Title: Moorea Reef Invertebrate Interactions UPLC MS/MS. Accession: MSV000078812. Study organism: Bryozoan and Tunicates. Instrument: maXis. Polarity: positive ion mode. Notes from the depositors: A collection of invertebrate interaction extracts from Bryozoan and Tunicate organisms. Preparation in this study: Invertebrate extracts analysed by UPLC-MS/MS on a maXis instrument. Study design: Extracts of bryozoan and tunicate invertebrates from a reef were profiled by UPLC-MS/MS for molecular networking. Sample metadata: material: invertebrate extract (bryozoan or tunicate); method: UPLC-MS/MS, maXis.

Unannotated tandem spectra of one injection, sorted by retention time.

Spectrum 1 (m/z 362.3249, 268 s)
362.326 [999]
300.289 [921]
256.264 [703]
146.119 [676]
301.291 [570]
222.924 [436]
174.975 [401]
270.888 [401]
299.201 [387]
250.969 [380]

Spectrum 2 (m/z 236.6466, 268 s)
234.951 [999]
131.003 [836]
218.942 [634]
150.058 [567]
215.057 [528]
173.127 [519]
115.962 [509]
172.931 [490]
213.976 [490]
177.030 [471]

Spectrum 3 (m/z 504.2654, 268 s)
504.259 [999]
413.258 [570]
131.004 [476]
323.840 [437]
374.844 [429]
232.926 [421]
383.808 [414]
427.867 [414]
353.851 [406]
453.853 [398]

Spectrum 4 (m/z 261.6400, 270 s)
131.001 [999]
214.214 [806]
200.927 [592]
213.000 [442]
236.945 [435]
242.967 [428]
118.087 [421]
123.014 [414]
152.958 [392]
234.951 [392]

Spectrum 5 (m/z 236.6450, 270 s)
234.952 [999]
149.014 [584]
185.038 [422]
167.022 [414]
181.936 [407]
134.958 [385]
177.007 [385]
215.054 [385]
216.952 [377]
223.935 [370]

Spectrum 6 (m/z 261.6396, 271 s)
134.939 [999]
236.945 [759]
214.250 [699]
95.084 [689]
204.122 [659]
222.138 [629]
131.002 [619]
259.125 [619]
194.109 [599]
197.104 [579]

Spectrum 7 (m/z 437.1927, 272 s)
437.191 [999]
378.871 [228]
402.851 [214]
186.979 [200]
246.212 [182]
299.190 [179]
332.222 [172]
149.015 [165]
303.118 [161]
346.134 [161]

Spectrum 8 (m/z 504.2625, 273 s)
504.259 [999]
371.838 [674]
169.030 [602]
270.950 [554]
378.867 [554]
412.868 [518]
114.133 [505]
374.070 [505]
434.661 [505]
463.205 [493]

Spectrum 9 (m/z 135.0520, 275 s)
60.526 [999]
116.934 [999]
46.080 [810]
107.070 [546]
83.432 [94]

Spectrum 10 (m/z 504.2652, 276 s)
504.260 [999]
310.995 [652]
290.906 [540]
445.896 [510]
480.272 [510]
202.075 [500]
454.242 [479]
319.239 [469]
350.927 [459]
448.866 [459]

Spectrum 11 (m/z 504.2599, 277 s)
504.262 [999]
450.840 [297]
362.168 [274]
342.866 [251]
285.016 [246]
183.026 [237]
385.863 [233]
112.075 [228]
502.189 [228]
345.827 [219]

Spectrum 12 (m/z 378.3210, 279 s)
272.257 [999]
273.261 [375]
316.287 [327]
317.286 [325]
378.319 [313]
210.218 [231]
228.231 [223]
331.215 [200]
184.203 [181]
114.951 [175]

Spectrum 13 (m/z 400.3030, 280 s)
400.302 [999]
273.852 [293]
299.129 [245]
320.025 [228]
294.240 [224]
347.408 [211]
247.108 [194]
253.138 [194]
313.195 [194]
355.878 [177]

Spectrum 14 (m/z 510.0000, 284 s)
456.054 [999]
414.244 [900]
445.107 [900]
175.083 [872]
435.495 [844]
327.915 [830]
508.435 [830]
376.262 [746]
442.488 [746]
163.992 [732]

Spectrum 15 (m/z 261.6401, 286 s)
244.148 [999]
131.003 [983]
213.131 [983]
197.253 [952]
216.106 [937]
257.157 [890]
212.121 [827]
220.109 [827]
236.146 [812]
211.181 [796]

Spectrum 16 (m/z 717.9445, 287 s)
412.286 [999]
466.307 [816]
430.294 [524]
522.274 [466]
168.113 [450]
672.167 [441]
290.313 [433]
638.871 [425]
437.186 [408]
615.239 [391]

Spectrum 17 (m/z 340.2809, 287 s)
231.154 [999]
249.937 [802]
290.896 [775]
261.070 [762]
215.060 [723]
195.873 [709]
68.031 [697]
164.979 [644]
242.918 [644]
299.091 [644]

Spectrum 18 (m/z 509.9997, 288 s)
453.234 [999]
305.113 [980]
422.131 [980]
487.172 [980]
124.077 [941]
416.271 [941]
110.939 [922]
115.073 [922]
403.119 [903]
451.897 [903]

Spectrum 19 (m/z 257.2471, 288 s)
236.951 [999]
198.920 [744]
135.120 [638]
200.926 [638]
216.938 [606]
124.987 [595]
58.986 [574]
131.001 [563]
108.995 [510]
138.966 [510]

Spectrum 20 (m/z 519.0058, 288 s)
442.482 [999]
451.484 [912]
424.472 [747]
489.497 [704]
507.492 [704]
473.662 [573]
370.452 [530]
288.928 [504]
499.003 [504]
384.841 [487]

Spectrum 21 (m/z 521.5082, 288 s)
442.981 [999]
395.483 [931]
442.478 [834]
480.481 [834]
510.510 [669]
439.948 [582]
507.504 [553]
507.996 [553]
164.009 [534]
194.855 [524]

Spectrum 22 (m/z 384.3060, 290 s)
384.307 [999]
331.210 [553]
313.202 [484]
273.336 [469]
210.116 [424]
290.899 [409]
287.159 [401]
333.253 [394]
193.901 [371]
297.240 [371]

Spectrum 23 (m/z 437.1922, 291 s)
437.191 [999]
303.117 [186]
308.352 [150]
222.915 [134]
310.056 [134]
318.870 [134]
229.087 [132]
435.254 [129]
277.167 [126]
246.074 [124]

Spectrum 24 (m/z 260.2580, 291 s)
174.983 [999]
118.007 [669]
234.982 [556]
252.958 [556]
97.958 [536]
170.939 [525]
156.975 [515]
196.923 [505]
125.936 [494]
242.248 [484]

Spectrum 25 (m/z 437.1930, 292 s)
437.192 [999]
262.115 [167]
264.080 [158]
350.831 [158]
124.073 [147]
328.892 [144]
159.076 [138]
397.825 [138]
341.175 [132]
356.122 [132]

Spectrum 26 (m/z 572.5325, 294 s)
526.989 [999]
164.980 [582]
526.512 [521]
431.879 [478]
53.028 [443]
502.274 [408]
379.940 [382]
149.010 [365]
189.000 [365]
412.869 [365]

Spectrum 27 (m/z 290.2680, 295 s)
242.247 [999]
234.949 [264]
270.281 [250]
216.937 [235]
265.980 [235]
182.938 [225]
183.070 [207]
228.924 [196]
112.989 [193]
67.089 [185]

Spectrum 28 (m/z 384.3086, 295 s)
384.305 [999]
318.873 [416]
138.130 [403]
321.182 [366]
211.916 [354]
310.252 [348]
179.143 [329]
346.893 [329]
341.178 [298]
359.254 [292]

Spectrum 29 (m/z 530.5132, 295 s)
437.193 [999]
452.003 [403]
452.519 [391]
507.489 [343]
424.504 [337]
480.473 [337]
409.203 [313]
418.925 [313]
415.978 [307]
528.255 [307]

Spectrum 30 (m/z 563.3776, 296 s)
563.374 [999]
441.058 [173]
352.905 [154]
306.125 [147]
336.945 [139]
322.064 [134]
472.256 [125]
282.199 [112]
458.321 [110]
561.361 [100]

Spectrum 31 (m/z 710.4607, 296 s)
437.191 [999]
438.195 [283]
600.761 [128]
438.273 [122]
497.369 [122]
369.086 [118]
396.315 [113]
473.125 [107]
335.927 [101]
464.816 [101]

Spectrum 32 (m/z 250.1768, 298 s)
234.950 [999]
216.937 [689]
134.944 [482]
200.941 [456]
167.920 [448]
198.926 [431]
166.049 [413]
205.990 [396]
214.055 [396]
234.981 [362]

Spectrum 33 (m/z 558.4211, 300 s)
464.469 [999]
321.871 [963]
420.763 [890]
476.840 [890]
439.823 [872]
452.836 [854]
393.351 [818]
430.797 [818]
184.942 [799]
184.091 [763]

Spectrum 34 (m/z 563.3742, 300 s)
563.373 [999]
264.015 [127]
111.048 [91]
440.841 [82]
489.008 [77]
129.988 [74]
364.910 [74]
558.575 [74]
332.259 [71]
408.833 [71]

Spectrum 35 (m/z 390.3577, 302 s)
328.321 [999]
149.023 [534]
390.355 [517]
329.319 [334]
284.291 [317]
328.373 [313]
181.987 [256]
278.931 [256]
134.034 [235]
240.272 [230]

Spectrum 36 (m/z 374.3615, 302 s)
312.327 [999]
374.362 [972]
313.328 [954]
356.887 [522]
268.302 [504]
180.947 [486]
288.928 [477]
252.923 [468]
259.168 [450]
251.130 [441]

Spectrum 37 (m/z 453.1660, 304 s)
450.375 [999]
142.943 [683]
155.001 [683]
359.882 [652]
338.883 [610]
401.933 [610]
331.216 [568]
358.881 [558]
359.252 [547]
416.855 [536]

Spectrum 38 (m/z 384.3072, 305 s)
384.310 [999]
331.218 [147]
313.202 [145]
234.900 [106]
279.044 [93]
338.308 [93]
340.290 [93]
318.907 [85]
221.090 [81]
107.048 [77]

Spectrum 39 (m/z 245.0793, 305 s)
149.010 [999]
152.952 [684]
165.962 [673]
131.004 [543]
123.043 [532]
105.991 [521]
214.973 [521]
171.032 [489]
204.938 [467]
195.105 [456]

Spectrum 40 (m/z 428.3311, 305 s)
428.330 [999]
238.957 [246]
159.078 [220]
321.964 [220]
380.213 [220]
383.196 [211]
189.164 [202]
338.927 [202]
370.410 [202]
399.259 [197]

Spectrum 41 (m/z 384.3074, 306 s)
384.309 [999]
255.947 [105]
154.056 [97]
254.971 [94]
104.111 [88]
330.883 [88]
296.294 [83]
261.009 [81]
331.204 [81]
317.205 [77]

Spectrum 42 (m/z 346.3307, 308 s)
284.293 [999]
346.330 [369]
285.299 [314]
241.235 [303]
328.320 [195]
240.268 [160]
286.297 [118]
99.043 [96]
240.227 [96]
110.103 [85]

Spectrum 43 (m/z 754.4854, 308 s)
340.281 [999]
341.283 [156]
437.191 [140]
342.289 [87]
617.431 [65]
438.194 [53]
129.997 [51]
502.791 [47]
222.043 [44]
236.201 [42]

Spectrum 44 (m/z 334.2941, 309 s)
242.247 [999]
286.273 [418]
132.097 [376]
237.882 [170]
121.065 [160]
332.226 [157]
104.077 [155]
98.977 [146]
162.113 [144]
250.941 [141]

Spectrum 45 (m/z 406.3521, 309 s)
300.289 [999]
406.348 [854]
344.313 [524]
132.102 [242]
146.115 [215]
375.179 [185]
131.002 [157]
190.164 [157]
297.291 [157]
345.307 [157]

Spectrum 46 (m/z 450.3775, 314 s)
344.314 [999]
345.316 [739]
450.373 [519]
337.023 [352]
269.926 [224]
51.905 [216]
159.118 [216]
240.287 [212]
328.376 [208]
344.354 [208]

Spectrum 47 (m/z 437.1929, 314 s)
437.191 [999]
303.119 [72]
393.852 [52]
269.306 [44]
346.893 [44]
269.887 [40]
179.953 [39]
346.145 [39]
302.887 [38]
237.085 [37]

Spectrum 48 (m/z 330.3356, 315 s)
330.338 [999]
106.086 [305]
312.322 [259]
245.900 [207]
102.097 [201]
267.969 [198]
270.274 [198]
313.319 [198]
191.967 [183]
237.100 [161]

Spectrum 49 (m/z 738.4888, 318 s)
437.192 [999]
438.192 [209]
620.227 [116]
575.259 [104]
423.124 [100]
426.736 [100]
438.148 [98]
570.246 [95]
572.743 [91]
175.133 [87]

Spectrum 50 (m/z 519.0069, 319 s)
507.501 [999]
498.498 [979]
395.485 [739]
395.982 [729]
404.475 [649]
362.869 [599]
426.971 [569]
451.482 [539]
386.470 [529]
454.455 [529]

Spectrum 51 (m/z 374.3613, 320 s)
312.323 [999]
354.336 [290]
313.330 [224]
374.357 [216]
354.889 [136]
158.963 [114]
310.313 [112]
265.994 [108]
308.913 [108]
186.900 [106]

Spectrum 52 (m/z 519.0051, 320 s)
451.496 [999]
507.498 [771]
396.485 [382]
442.497 [382]
481.005 [375]
498.555 [369]
517.171 [369]
301.293 [362]
395.486 [362]
432.252 [342]

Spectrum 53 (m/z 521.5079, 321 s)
479.213 [999]
480.477 [762]
451.491 [622]
498.496 [526]
442.481 [491]
135.085 [473]
435.848 [473]
395.480 [456]
493.319 [456]
465.206 [447]

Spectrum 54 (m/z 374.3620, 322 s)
312.325 [999]
374.359 [439]
313.325 [391]
356.348 [178]
240.929 [172]
252.926 [166]
273.846 [163]
234.900 [157]
263.860 [157]
109.066 [154]

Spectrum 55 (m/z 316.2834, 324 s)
270.276 [999]
256.263 [793]
271.283 [325]
139.142 [316]
233.774 [280]
116.105 [275]
270.332 [257]
219.048 [252]
298.309 [243]
242.246 [238]

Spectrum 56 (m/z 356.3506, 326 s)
356.354 [999]
308.908 [749]
336.325 [711]
269.933 [682]
338.342 [682]
210.032 [567]
120.951 [519]
180.939 [519]
120.080 [500]
158.925 [500]

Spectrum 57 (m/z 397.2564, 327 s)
338.349 [999]
107.046 [917]
149.062 [836]
267.121 [718]
336.326 [690]
220.177 [509]
268.120 [509]
286.916 [509]
288.921 [500]
199.156 [490]

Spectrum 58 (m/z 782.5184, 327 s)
368.313 [999]
369.314 [260]
437.191 [238]
438.196 [148]
268.908 [100]
200.951 [98]
371.313 [84]
174.010 [80]
206.073 [79]
625.348 [79]

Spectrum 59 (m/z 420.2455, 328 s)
418.381 [999]
357.354 [446]
234.894 [388]
420.241 [374]
271.061 [367]
356.385 [345]
117.072 [338]
333.884 [338]
119.090 [323]
216.117 [323]

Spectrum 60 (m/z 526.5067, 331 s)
437.191 [999]
438.196 [251]
407.227 [178]
508.161 [138]
398.825 [132]
480.473 [132]
372.875 [130]
113.976 [127]
175.151 [124]
164.918 [122]

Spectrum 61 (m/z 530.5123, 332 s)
437.188 [999]
438.195 [786]
439.196 [423]
107.091 [172]
142.938 [172]
273.178 [165]
203.092 [162]
383.266 [159]
93.070 [146]
367.971 [146]

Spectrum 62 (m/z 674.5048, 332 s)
258.281 [999]
117.090 [801]
175.154 [522]
259.279 [504]
118.090 [495]
175.134 [486]
470.329 [486]
251.189 [405]
364.838 [405]
416.839 [405]

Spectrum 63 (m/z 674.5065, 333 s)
258.278 [999]
259.273 [729]
437.190 [608]
291.221 [488]
158.970 [481]
233.172 [398]
260.292 [390]
145.110 [383]
462.909 [368]
117.091 [360]

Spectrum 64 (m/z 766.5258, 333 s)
437.193 [999]
438.207 [166]
749.986 [163]
355.347 [157]
356.373 [157]
493.345 [157]
665.126 [145]
436.118 [135]
592.318 [129]
701.670 [126]

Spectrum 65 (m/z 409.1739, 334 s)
409.172 [999]
105.075 [559]
341.243 [559]
363.084 [549]
143.088 [529]
324.287 [519]
295.900 [509]
87.969 [500]
219.979 [500]
94.973 [470]

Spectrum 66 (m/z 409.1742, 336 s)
409.176 [999]
341.233 [833]
314.293 [675]
323.240 [605]
279.190 [552]
359.244 [543]
255.063 [535]
304.040 [482]
132.108 [412]
290.916 [412]

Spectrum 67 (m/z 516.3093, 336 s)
184.073 [999]
457.233 [211]
225.016 [192]
185.071 [166]
185.085 [166]
394.151 [166]
125.943 [163]
220.912 [163]
231.036 [163]
335.267 [163]

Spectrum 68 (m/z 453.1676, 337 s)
357.395 [999]
167.886 [917]
95.088 [868]
248.100 [802]
352.072 [802]
312.257 [786]
154.157 [770]
141.139 [753]
225.002 [737]
262.141 [737]

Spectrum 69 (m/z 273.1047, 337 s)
105.071 [999]
139.036 [978]
110.975 [956]
140.035 [687]
142.047 [666]
225.020 [612]
172.965 [601]
251.940 [580]
181.067 [537]
207.003 [526]

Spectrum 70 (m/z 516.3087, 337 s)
184.074 [999]
363.926 [460]
383.893 [460]
152.991 [438]
415.277 [430]
159.942 [423]
219.024 [416]
166.139 [379]
142.935 [372]
287.193 [372]

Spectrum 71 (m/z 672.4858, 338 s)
258.278 [999]
557.470 [300]
324.287 [242]
117.089 [237]
542.808 [231]
259.287 [221]
331.208 [221]
477.269 [221]
269.276 [216]
437.189 [216]

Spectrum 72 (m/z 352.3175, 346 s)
336.323 [999]
286.152 [581]
303.181 [569]
324.886 [546]
240.922 [523]
303.212 [511]
106.088 [500]
252.951 [500]
229.903 [488]
337.273 [488]

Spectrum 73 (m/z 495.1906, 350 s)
184.072 [999]
181.026 [404]
369.178 [381]
124.996 [261]
283.112 [254]
112.904 [204]
182.032 [184]
477.164 [180]
195.041 [177]
338.311 [174]

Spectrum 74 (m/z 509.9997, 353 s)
508.394 [999]
422.817 [840]
123.120 [825]
418.187 [825]
306.156 [811]
491.350 [739]
356.426 [724]
387.905 [724]
448.874 [666]
508.022 [666]

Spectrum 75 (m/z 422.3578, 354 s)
422.358 [999]
357.355 [393]
420.345 [393]
234.078 [352]
331.218 [331]
312.670 [310]
184.015 [300]
402.375 [285]
420.400 [274]
184.072 [259]

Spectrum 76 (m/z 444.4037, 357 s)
382.367 [999]
444.401 [667]
338.346 [476]
442.388 [440]
383.369 [420]
144.108 [228]
354.903 [228]
229.982 [220]
335.154 [216]
283.169 [204]

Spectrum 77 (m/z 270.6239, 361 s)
154.940 [999]
136.930 [947]
210.964 [636]
228.979 [571]
242.243 [571]
131.001 [513]
192.956 [506]
172.961 [448]
100.993 [389]
111.019 [370]

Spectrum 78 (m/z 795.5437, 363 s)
795.541 [999]
438.193 [277]
333.917 [239]
542.905 [227]
379.339 [201]
107.856 [189]
405.297 [189]
378.340 [185]
439.201 [185]
694.748 [176]

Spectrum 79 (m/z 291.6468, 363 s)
249.181 [999]
237.971 [537]
239.058 [495]
180.963 [471]
177.160 [462]
209.085 [446]
274.979 [438]
253.106 [421]
131.088 [405]
169.040 [405]

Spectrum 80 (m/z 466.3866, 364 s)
466.384 [999]
149.131 [306]
326.271 [271]
246.789 [262]
104.108 [252]
342.855 [247]
437.273 [247]
288.874 [242]
124.082 [238]
464.371 [238]

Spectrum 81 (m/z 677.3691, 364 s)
677.367 [999]
352.313 [276]
495.171 [229]
378.282 [218]
300.944 [193]
162.095 [189]
364.093 [178]
343.110 [174]
289.114 [167]
606.037 [167]

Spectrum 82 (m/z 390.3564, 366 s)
256.265 [999]
298.312 [901]
317.199 [774]
390.356 [646]
148.086 [578]
262.153 [578]
342.322 [558]
301.175 [539]
388.348 [519]
273.878 [500]

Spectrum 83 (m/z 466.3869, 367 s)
466.384 [999]
464.369 [470]
407.234 [287]
157.082 [202]
240.102 [189]
272.294 [170]
352.323 [170]
375.263 [170]
440.811 [166]
334.888 [163]

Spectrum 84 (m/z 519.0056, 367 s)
184.074 [999]
507.486 [680]
498.498 [591]
517.209 [372]
433.973 [360]
47.975 [355]
193.109 [355]
480.473 [355]
348.978 [325]
301.154 [319]

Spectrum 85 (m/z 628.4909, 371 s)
352.317 [999]
353.322 [201]
301.150 [149]
211.163 [104]
527.039 [100]
258.105 [99]
303.115 [93]
625.385 [93]
148.110 [91]
244.986 [90]

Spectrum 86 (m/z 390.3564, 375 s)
298.309 [999]
390.354 [318]
299.311 [267]
342.337 [235]
257.261 [143]
372.348 [138]
166.108 [123]
343.340 [121]
104.073 [112]
349.372 [112]

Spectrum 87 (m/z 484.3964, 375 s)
484.395 [999]
134.038 [330]
135.042 [154]
149.059 [128]
419.175 [113]
428.863 [92]
402.807 [90]
424.229 [90]
77.875 [87]
392.822 [87]

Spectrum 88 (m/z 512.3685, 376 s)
104.105 [999]
184.073 [884]
510.407 [712]
341.193 [678]
294.093 [666]
317.915 [632]
339.296 [632]
359.250 [597]
435.698 [574]
179.130 [539]

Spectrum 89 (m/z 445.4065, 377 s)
382.365 [999]
383.373 [321]
338.344 [289]
445.409 [282]
391.872 [199]
176.121 [184]
428.369 [172]
442.407 [172]
220.871 [166]
338.246 [152]

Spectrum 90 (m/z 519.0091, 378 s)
184.073 [999]
459.241 [381]
104.106 [262]
516.047 [202]
504.365 [194]
517.340 [188]
317.163 [185]
274.218 [182]
416.222 [171]
442.986 [168]

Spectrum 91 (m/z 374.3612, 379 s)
312.326 [999]
374.365 [466]
356.357 [290]
268.296 [278]
342.296 [220]
324.318 [197]
344.784 [171]
295.332 [168]
229.129 [156]
355.334 [156]

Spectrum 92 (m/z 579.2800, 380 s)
353.263 [999]
230.992 [480]
313.282 [461]
165.053 [367]
224.170 [354]
303.142 [329]
354.267 [310]
355.270 [310]
375.302 [303]
287.146 [297]

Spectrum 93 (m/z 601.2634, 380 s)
601.261 [999]
184.077 [508]
500.955 [450]
158.975 [433]
145.095 [425]
411.205 [408]
159.113 [400]
459.253 [391]
157.008 [383]
203.072 [375]

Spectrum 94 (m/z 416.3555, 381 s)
256.263 [999]
416.357 [497]
356.349 [145]
257.264 [138]
368.349 [119]
212.238 [113]
324.346 [103]
216.979 [89]
324.324 [83]
369.372 [83]

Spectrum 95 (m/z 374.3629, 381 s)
313.332 [999]
324.332 [693]
374.361 [598]
184.072 [524]
372.347 [342]
312.321 [297]
326.163 [292]
118.088 [287]
246.917 [246]
216.901 [228]

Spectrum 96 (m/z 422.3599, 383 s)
422.360 [999]
184.080 [29]
252.152 [28]
357.144 [24]
149.094 [23]
230.108 [21]
220.934 [21]
402.799 [20]
420.204 [19]
322.310 [19]

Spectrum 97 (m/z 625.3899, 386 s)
625.389 [999]
353.324 [191]
567.326 [188]
307.340 [184]
515.781 [177]
186.072 [170]
620.192 [170]
386.935 [160]
352.311 [153]
473.081 [150]

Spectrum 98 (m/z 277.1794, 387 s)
234.950 [999]
118.917 [707]
216.935 [638]
252.964 [630]
137.054 [515]
172.951 [492]
212.927 [476]
179.111 [446]
214.011 [438]
125.001 [430]

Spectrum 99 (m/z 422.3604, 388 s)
422.360 [999]
256.263 [625]
149.096 [602]
257.266 [345]
232.968 [303]
295.134 [271]
133.070 [257]
270.142 [247]
417.009 [247]
317.135 [238]

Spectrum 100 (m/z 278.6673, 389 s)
131.001 [999]
198.965 [882]
134.031 [804]
273.056 [791]
105.114 [661]
219.979 [661]
248.943 [661]
192.960 [649]
255.937 [636]
255.024 [610]

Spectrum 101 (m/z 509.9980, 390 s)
507.326 [999]
184.075 [645]
400.769 [482]
327.289 [425]
155.062 [418]
359.911 [411]
452.878 [404]
458.167 [397]
354.296 [390]
195.007 [383]

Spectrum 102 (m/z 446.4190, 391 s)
446.417 [999]
384.382 [882]
444.400 [827]
385.382 [475]
274.151 [448]
264.060 [413]
330.929 [407]
382.365 [407]
261.156 [393]
203.063 [358]

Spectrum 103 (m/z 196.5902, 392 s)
174.972 [999]
167.037 [687]
164.076 [673]
118.081 [603]
156.974 [562]
106.989 [506]
155.073 [437]
134.939 [409]
135.041 [409]
177.070 [409]

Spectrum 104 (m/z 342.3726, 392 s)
342.370 [999]
224.891 [178]
120.108 [161]
156.177 [159]
302.122 [150]
260.915 [147]
175.201 [145]
326.339 [145]
231.250 [139]
251.117 [134]

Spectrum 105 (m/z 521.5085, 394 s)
395.476 [999]
451.485 [935]
426.888 [920]
498.505 [872]
507.269 [872]
402.850 [856]
480.481 [856]
506.407 [809]
193.796 [793]
362.906 [777]

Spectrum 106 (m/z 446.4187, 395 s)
384.382 [999]
446.417 [753]
284.298 [476]
419.171 [392]
102.096 [350]
444.410 [345]
129.144 [324]
295.952 [324]
113.970 [314]
277.972 [282]

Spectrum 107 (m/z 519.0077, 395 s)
433.267 [999]
395.483 [926]
459.275 [917]
516.495 [825]
451.483 [788]
517.324 [568]
383.200 [559]
271.251 [550]
435.848 [541]
415.272 [522]

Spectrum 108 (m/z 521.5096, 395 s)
459.279 [999]
434.266 [784]
433.270 [586]
486.245 [551]
507.499 [517]
285.245 [508]
438.526 [508]
193.087 [465]
341.138 [457]
352.095 [439]

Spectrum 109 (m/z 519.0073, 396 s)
451.486 [999]
457.276 [890]
498.489 [742]
433.264 [702]
395.479 [613]
320.071 [564]
271.242 [554]
480.483 [544]
462.875 [524]
455.205 [514]

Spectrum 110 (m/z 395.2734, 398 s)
393.309 [999]
267.153 [830]
239.147 [752]
241.967 [726]
277.193 [726]
373.186 [700]
329.400 [675]
271.163 [661]
379.238 [661]
213.110 [636]

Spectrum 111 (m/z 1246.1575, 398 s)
325.159 [999]
943.981 [514]
326.168 [318]
331.193 [312]
328.167 [289]
325.262 [277]
1127.003 [277]
287.146 [260]
325.230 [231]
104.103 [219]

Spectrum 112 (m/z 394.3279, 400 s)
210.970 [999]
394.333 [870]
254.149 [787]
301.135 [776]
252.190 [764]
265.731 [705]
251.243 [681]
322.914 [681]
140.066 [646]
307.144 [623]

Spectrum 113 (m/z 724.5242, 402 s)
184.071 [999]
584.513 [509]
359.266 [445]
583.510 [440]
407.367 [257]
177.107 [242]
627.385 [237]
672.435 [232]
256.281 [228]
187.142 [223]

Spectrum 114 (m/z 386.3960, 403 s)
386.398 [999]
324.360 [559]
212.238 [411]
325.367 [160]
199.081 [131]
111.040 [129]
234.127 [129]
307.006 [127]
369.870 [122]
213.009 [120]

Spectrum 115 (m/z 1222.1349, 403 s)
301.137 [999]
302.145 [459]
929.724 [177]
949.214 [167]
1042.939 [167]
476.362 [132]
196.156 [129]
1050.552 [125]
303.223 [122]
1079.684 [109]

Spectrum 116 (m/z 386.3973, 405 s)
324.325 [999]
386.395 [642]
324.358 [335]
341.179 [335]
196.129 [285]
327.177 [262]
251.089 [244]
295.234 [244]
244.144 [240]
206.962 [235]

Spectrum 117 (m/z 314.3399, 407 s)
314.340 [999]
276.907 [371]
106.058 [364]
180.969 [364]
190.943 [320]
143.031 [314]
186.102 [308]
188.019 [308]
176.969 [295]
296.336 [289]

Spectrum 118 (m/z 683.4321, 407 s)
683.432 [999]
639.424 [135]
377.212 [128]
210.194 [121]
226.958 [121]
301.148 [121]
428.361 [121]
353.323 [116]
183.229 [109]
680.396 [109]
